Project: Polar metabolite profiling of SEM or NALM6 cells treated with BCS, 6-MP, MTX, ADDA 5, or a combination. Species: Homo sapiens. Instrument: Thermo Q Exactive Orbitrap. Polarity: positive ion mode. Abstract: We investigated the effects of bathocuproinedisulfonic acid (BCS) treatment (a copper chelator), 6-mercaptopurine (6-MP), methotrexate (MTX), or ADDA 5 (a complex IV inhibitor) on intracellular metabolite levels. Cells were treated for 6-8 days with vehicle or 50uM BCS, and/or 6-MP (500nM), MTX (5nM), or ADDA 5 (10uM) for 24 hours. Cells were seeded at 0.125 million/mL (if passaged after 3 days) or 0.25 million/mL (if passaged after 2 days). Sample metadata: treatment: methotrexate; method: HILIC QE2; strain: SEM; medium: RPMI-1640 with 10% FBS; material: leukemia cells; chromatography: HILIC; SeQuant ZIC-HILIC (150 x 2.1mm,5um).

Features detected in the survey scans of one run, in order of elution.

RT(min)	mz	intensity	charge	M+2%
14.74	197.101	7.9e5	-	-
14.74	175.127	3.8e5	-	-
14.74	219.083	3.4e5	-	-
14.74	116.071	2.6e5	-	-
14.77	70.065	2.9e5	-	-
14.77	207.109	2.8e5	-	-
14.77	185.119	1.7e5	-	-
14.79	176.116	8.0e5	1	-
14.79	146.165	5.2e5	-	-
14.79	184.130	3.5e5	-	-
14.79	167.104	3.1e5	-	-
14.79	138.105	2.5e5	-	-
14.82	184.124	9.0e5	-	-
14.89	102.074	3.5e5	-	-
14.92	100.087	2.0e5	-	-
14.97	521.064	5.2e5	1	8
15.02	543.047	1.6e5	-	-
15.23	202.119	3.1e5	-	-
15.23	159.077	2.4e5	-	-
15.41	221.113	1.7e5	-	-
15.72	74.096	8.9e5	-	-
15.90	129.066	3.1e5	1	-
15.90	430.000	2.6e5	1	9
15.90	434.956	2.6e5	1	-
15.92	147.077	2.5e5	-	-
15.95	456.938	3.4e5	1	-
16.31	89.071	1.9e5	-	-
16.41	206.114	4.3e5	1	-
16.41	119.082	2.3e5	-	-
16.44	236.124	9.2e5	1	-
16.54	276.196	1.1e6	1	-
17.24	177.087	2.6e5	-	-
17.37	149.023	1.2e6	-	-
17.37	164.103	6.5e5	1	-
17.55	163.071	1.6e6	1	-
17.58	149.023	1.2e6	-	-
17.73	119.086	3.1e5	-	-
17.76	165.094	1.8e5	-	-
17.81	143.040	1.9e5	-	-
17.86	165.081	2.2e5	-	-
17.86	165.080	2.2e5	-	-
17.86	166.085	2.2e5	-	-
17.89	374.903	1.6e5	1	-
17.91	135.076	4.5e5	-	-
17.94	149.023	1.2e6	-	-
17.94	165.095	1.9e5	-	-
18.17	105.066	1.7e5	-	-
18.22	119.086	3.7e5	-	-
18.22	142.939	1.8e5	-	-
18.22	296.926	1.6e5	-	-
18.30	74.096	9.1e5	-	-
18.32	164.921	6.1e5	-	-
18.35	186.944	3.5e5	1	-
18.35	144.928	3.2e5	-	-
18.38	204.913	2.9e5	-	-
18.38	164.930	1.6e5	-	-
18.40	292.908	2.8e5	1	9
18.40	226.936	2.3e5	-	-
18.40	310.877	2.1e5	-	-
18.40	270.884	1.9e5	-	-
18.43	358.880	1.8e5	-	-
18.43	376.848	1.7e5	-	-
18.43	464.844	1.6e5	-	-
18.53	414.006	4.2e5	1	-
18.53	306.264	1.6e5	-	-
18.55	149.023	1.4e6	-	-
18.60	146.165	1.6e6	-	-
18.60	237.164	1.6e5	-	-
18.63	128.943	4.8e5	-	-
18.63	112.112	2.0e5	-	-
18.67	128.944	5.5e5	-	-
18.70	128.914	5.2e5	-	-
18.70	981.737	3.2e5	-	-
18.70	465.886	3.0e5	-	-
18.70	180.964	2.3e5	-	-
18.70	889.745	2.3e5	-	-
18.72	274.922	8.6e5	-	-
18.72	128.991	4.4e5	-	-
18.72	356.913	4.3e5	-	-
18.72	438.832	3.9e5	-	-
18.72	169.980	3.5e5	-	-
18.72	320.904	2.8e5	-	-
18.72	425.287	2.2e5	-	-
18.72	163.112	1.9e5	-	-
18.72	128.931	1.9e5	-	-
18.72	467.343	1.7e5	-	-
18.72	420.318	1.5e5	-	-
18.75	583.810	9.2e5	-	-
18.75	128.946	8.6e5	-	-
18.75	959.757	8.0e5	-	-
18.75	398.840	6.6e5	-	-
18.75	778.828	5.2e5	-	-
18.75	731.753	4.7e5	-	-
18.75	970.746	4.4e5	-	-
18.75	128.967	3.8e5	-	-
18.75	761.292	3.6e5	-	-
18.75	616.814	3.4e5	-	-
18.75	739.312	2.8e5	-	-
18.75	113.107	2.6e5	-	-
18.75	139.123	2.5e5	-	-
18.75	85.219	1.8e5	-	-
18.77	605.791	1.4e6	-	-
18.77	550.838	1.1e6	-	-
18.77	780.801	1.1e6	-	-
18.77	234.930	9.4e5	-	-
18.77	539.847	7.8e5	-	-
18.77	677.812	6.7e5	-	-
18.77	84.964	6.1e5	-	-
18.77	601.847	6.1e5	-	-
18.77	316.920	5.9e5	-	-
18.77	937.775	5.8e5	-	-
18.77	771.782	5.5e5	-	-
18.77	784.735	5.5e5	-	-
18.77	158.165	5.2e5	-	-
18.77	531.832	4.8e5	-	-
18.77	835.755	4.8e5	-	-
18.77	294.873	4.4e5	-	-
18.77	426.868	4.3e5	-	-
18.77	572.805	4.0e5	-	-
18.77	358.918	4.0e5	-	-
18.77	817.719	3.7e5	-	-
18.77	572.851	3.1e5	-	-
18.77	510.851	3.0e5	-	-
18.77	991.760	2.9e5	-	-
18.77	604.321	2.9e5	-	-
18.77	488.869	2.9e5	-	-
18.77	647.782	2.8e5	-	-
18.77	846.744	2.7e5	-	-
18.77	770.311	2.1e5	2	-
18.77	553.312	2.1e5	-	-
18.77	658.803	2.1e5	-	-
18.77	70.315	1.7e5	-	-
18.80	236.922	1.7e6	-	-
18.80	968.775	1.6e6	1	-
18.80	634.819	1.3e6	-	-
18.80	707.810	1.3e6	-	-
18.80	128.961	1.2e6	-	-
18.80	645.810	1.1e6	-	-
18.80	603.820	1.1e6	-	-
18.80	954.684	1.0e6	-	-
18.80	950.739	1.0e6	-	-
18.80	866.760	9.5e5	-	-
18.80	687.800	9.3e5	-	-
18.80	749.800	9.3e5	-	-
18.80	870.701	9.1e5	-	-
18.80	811.802	8.4e5	-	-
18.80	425.867	6.9e5	-	-
18.80	910.722	6.0e5	-	-
18.80	128.915	5.4e5	-	-
18.80	119.085	4.6e5	-	-
18.80	793.764	4.4e5	-	-
18.80	248.931	2.8e5	-	-
18.80	226.905	2.8e5	-	-
18.80	462.877	2.7e5	-	-
18.80	635.321	2.5e5	-	-
18.80	686.328	2.4e5	-	-
18.80	615.311	2.0e5	-	-
18.80	82.026	1.6e5	-	-
18.82	561.828	1.5e6	-	-
18.82	519.839	1.3e6	-	-
18.82	623.828	1.2e6	-	-
18.82	685.828	1.2e6	-	-
18.82	833.784	1.1e6	-	-
18.82	292.876	1.1e6	-	-
18.82	413.859	9.5e5	-	-
18.82	711.755	7.9e5	-	-
18.82	917.766	7.6e5	-	-
18.82	813.774	7.0e5	-	-
18.82	853.792	6.8e5	-	-
18.82	939.747	6.2e5	-	-
18.82	897.756	5.8e5	-	-
18.82	413.266	5.8e5	-	-
18.82	497.855	5.8e5	-	-
18.82	740.783	5.6e5	-	-
18.82	762.763	5.4e5	-	-
18.82	528.855	5.3e5	-	-
18.82	751.773	5.1e5	-	-
18.82	572.822	5.0e5	-	-
18.82	466.856	4.8e5	-	-
18.82	834.284	4.1e5	-	-
18.82	422.884	4.1e5	-	-
18.82	447.347	3.9e5	-	-
18.82	158.097	3.7e5	-	-
18.82	660.778	3.5e5	-	-
18.82	311.219	3.5e5	-	-
18.82	504.805	3.3e5	-	-
18.82	646.311	3.2e5	-	-
18.82	582.339	3.2e5	-	-
18.82	689.772	3.0e5	-	-
18.82	562.329	2.9e5	-	-
18.82	941.719	2.6e5	-	-
18.82	75.200	2.5e5	-	-
18.82	193.131	2.4e5	-	-
18.82	708.311	2.4e5	-	-
18.82	77.643	2.1e5	-	-
18.82	342.897	2.1e5	-	-
18.82	82.089	1.9e5	-	-
18.82	792.293	1.9e5	-	-
18.82	84.970	1.5e5	-	-
18.82	298.922	1.5e5	-	-
18.84	742.756	1.7e6	-	-
18.84	844.774	1.7e6	-	-
18.84	665.820	1.7e6	-	-
18.84	791.792	1.1e6	-	-
18.84	848.719	1.1e6	-	-
18.84	864.783	1.0e6	-	-
18.84	769.810	9.5e5	1	-
18.84	435.855	9.2e5	-	-
18.84	886.764	8.1e5	-	-
18.84	678.768	7.7e5	-	-
18.84	674.836	6.8e5	-	-
18.84	979.765	5.1e5	-	-
18.84	319.903	4.7e5	-	-
18.84	758.819	4.4e5	-	-
18.84	824.764	4.3e5	-	-
18.84	823.293	4.2e5	2	-
18.84	837.719	4.2e5	-	-
18.84	773.754	3.8e5	-	-
18.84	678.813	3.7e5	-	-
18.84	302.905	3.6e5	-	-
18.84	73.196	3.5e5	-	-
18.84	404.886	3.2e5	-	-
18.84	542.321	3.2e5	-	-
18.84	624.329	3.1e5	-	-
18.84	960.258	3.1e5	-	-
18.84	845.274	3.0e5	-	-
18.84	317.916	2.7e5	-	-
18.84	400.837	2.4e5	-	-
18.84	77.640	1.5e5	-	-
18.87	826.738	1.6e6	-	-
18.87	581.837	1.4e6	-	-
18.87	212.936	1.4e6	-	-
18.87	696.819	1.3e6	-	-
18.87	718.801	1.1e6	-	-
18.87	274.925	9.6e5	-	-
18.87	643.837	9.3e5	-	-
18.87	875.774	9.2e5	-	-
18.87	332.868	7.3e5	-	-
18.87	895.783	6.6e5	-	-
18.87	855.764	6.6e5	-	-
18.87	157.083	6.0e5	-	-
18.87	477.846	5.6e5	-	-
18.87	888.739	4.8e5	-	-
18.87	739.813	4.6e5	-	-
18.87	655.330	3.7e5	-	-
18.87	750.300	3.7e5	-	-
18.87	250.949	3.5e5	-	-
18.87	593.330	3.5e5	-	-
18.87	946.792	3.4e5	-	-
18.87	862.810	3.4e5	-	-
18.87	783.777	3.3e5	-	-
18.87	803.283	3.3e5	-	-
18.87	334.865	2.7e5	-	-
18.87	234.077	2.3e5	-	-
18.87	812.803	2.0e5	-	-
18.89	499.828	1.6e6	-	-
18.89	625.785	1.2e6	-	-
18.89	612.837	1.1e6	-	-
18.89	667.792	9.9e5	-	-
18.89	656.801	9.3e5	-	-
18.89	694.846	9.1e5	-	-
18.89	727.819	8.7e5	-	-
18.89	948.764	8.3e5	1	-
18.89	802.783	7.8e5	-	-
18.89	932.702	7.5e5	-	-
18.89	659.777	7.2e5	-	-
18.89	610.864	6.7e5	-	-
18.89	340.903	6.4e5	-	-
18.89	398.884	6.1e5	-	-
18.89	709.783	5.4e5	-	-
18.89	526.831	5.3e5	-	-
18.89	615.813	4.9e5	-	-
18.89	781.303	4.2e5	-	-
18.89	274.890	4.1e5	-	-
18.89	606.294	3.4e5	-	-
18.89	315.936	3.0e5	-	-
18.89	719.302	2.9e5	-	-
18.89	907.276	2.9e5	2	-
18.89	697.320	2.6e5	-	-
18.89	70.754	2.6e5	-	-
18.89	613.339	2.2e5	-	-
18.89	708.812	2.1e5	-	-
18.89	464.857	2.1e5	-	-
18.89	899.727	2.1e5	-	-
18.89	70.753	1.8e5	-	-
18.89	440.830	1.7e5	-	-
18.92	729.792	7.6e5	-	-
18.92	976.665	3.6e5	-	-
18.92	393.864	3.4e5	-	-
18.92	559.856	3.3e5	-	-
18.92	972.719	3.1e5	-	-
18.92	804.726	3.0e5	-	-
18.92	677.311	2.6e5	-	-
18.92	877.747	2.6e5	-	-
18.92	594.832	2.6e5	-	-
18.92	795.736	2.5e5	-	-
18.92	72.758	2.2e5	-	-
18.92	185.092	2.1e5	-	-
18.92	659.274	2.0e5	-	-
18.92	104.008	1.8e5	-	-
18.94	128.968	5.6e5	-	-
18.94	128.993	5.3e5	-	-
18.94	625.801	5.0e5	-	-
18.94	519.822	4.7e5	-	-
18.94	340.864	4.4e5	-	-
18.94	908.745	3.3e5	-	-
18.94	890.701	3.3e5	-	-
18.94	842.800	3.1e5	-	-
18.94	865.284	2.6e5	-	-
18.94	532.833	2.6e5	-	-
18.94	540.349	2.2e5	-	-
18.96	487.868	4.0e5	-	-
18.96	815.746	2.8e5	-	-
18.96	656.830	2.5e5	-	-
18.96	805.759	2.5e5	-	-
18.96	88.022	1.6e5	-	-
18.99	306.263	1.8e5	-	-
18.99	158.154	1.8e5	-	-
18.99	214.090	1.7e5	-	-
19.01	279.159	3.1e5	-	-
19.01	297.921	2.2e5	-	-
19.01	136.062	2.1e5	-	-
19.04	316.188	2.3e5	-	-
19.04	266.172	1.7e5	-	-
19.06	179.064	2.2e5	-	-
19.06	425.287	1.6e5	-	-
19.09	163.112	1.8e5	-	-
19.11	84.964	2.8e5	-	-
19.11	140.971	2.0e5	-	-
19.11	163.133	1.8e5	-	-
19.11	133.079	1.7e5	-	-
19.16	144.927	1.2e6	-	-
19.16	135.080	5.7e5	-	-
19.18	180.964	2.0e5	-	-
19.18	170.096	1.8e5	-	-
19.18	919.739	1.5e5	-	-
19.21	237.164	2.1e5	-	-
19.21	174.128	2.1e5	-	-
19.21	420.331	1.7e5	-	-
19.21	125.071	1.6e5	-	-
19.21	164.921	1.5e5	-	-
19.23	74.096	8.6e5	-	-
19.26	131.086	5.7e5	-	-
19.31	160.901	6.9e5	-	-
19.31	226.180	2.2e5	-	-
19.33	462.820	7.1e5	-	-
19.33	502.813	4.4e5	-	-
19.33	568.784	4.1e5	-	-
19.33	608.777	2.1e5	-	-
19.33	674.747	1.9e5	-	-
19.33	440.838	1.7e5	-	-
19.33	418.856	1.7e5	-	-
19.36	356.855	1.4e6	1	6
19.36	396.848	1.0e6	1	-
19.36	334.874	1.9e5	-	-
19.36	224.912	1.8e5	-	-
19.38	184.920	1.0e6	-	-
19.38	478.794	4.4e5	-	-
19.38	584.758	2.6e5	-	-
19.38	518.786	2.5e5	-	-
19.41	162.899	1.4e6	-	-
19.41	372.829	8.8e5	-	-
19.41	412.822	6.5e5	-	-
19.41	600.732	2.1e5	-	-
19.43	306.858	1.4e6	1	14
19.43	129.139	4.7e5	-	-
19.43	428.796	4.3e5	-	-
19.43	494.768	3.8e5	-	-
19.43	268.863	2.6e5	-	-
19.43	534.761	1.9e5	-	-
19.43	550.735	1.5e5	-	-
19.43	616.705	1.5e5	-	-
19.46	388.803	6.6e5	1	24
19.46	510.742	2.9e5	-	-
19.48	78.956	1.4e6	-	-
19.48	200.894	8.0e5	-	-
19.48	444.770	3.6e5	-	-
19.51	322.832	1.0e6	1	21
19.54	404.777	4.9e5	-	-
19.54	526.716	2.7e5	-	-
19.54	460.744	2.6e5	-	-
19.59	338.806	8.8e5	-	-
19.59	135.102	6.4e5	1	-
19.59	542.690	2.1e5	-	-
19.59	382.796	2.0e5	-	-
19.61	216.868	6.2e5	-	-
19.61	420.751	4.6e5	-	-
19.61	340.804	2.4e5	-	-
19.61	250.051	2.1e5	-	-
19.61	558.663	1.7e5	-	-
19.64	298.813	1.6e6	1	30
19.64	476.718	2.2e5	-	-
19.64	180.872	2.0e5	-	-
19.64	422.749	1.7e5	-	-
19.66	96.928	6.0e5	-	-
19.66	356.778	2.1e5	-	-
19.66	398.770	1.7e5	-	-
19.69	119.086	4.0e5	-	-
19.69	232.842	2.5e5	-	-
19.69	370.753	2.5e5	-	-
19.71	314.787	6.6e5	-	-
19.71	438.723	1.5e5	-	-
19.74	354.780	6.7e5	-	-
19.74	436.725	3.0e5	-	-
19.74	316.785	2.3e5	-	-
19.92	212.095	8.3e5	1	-
19.97	123.040	2.5e5	-	-
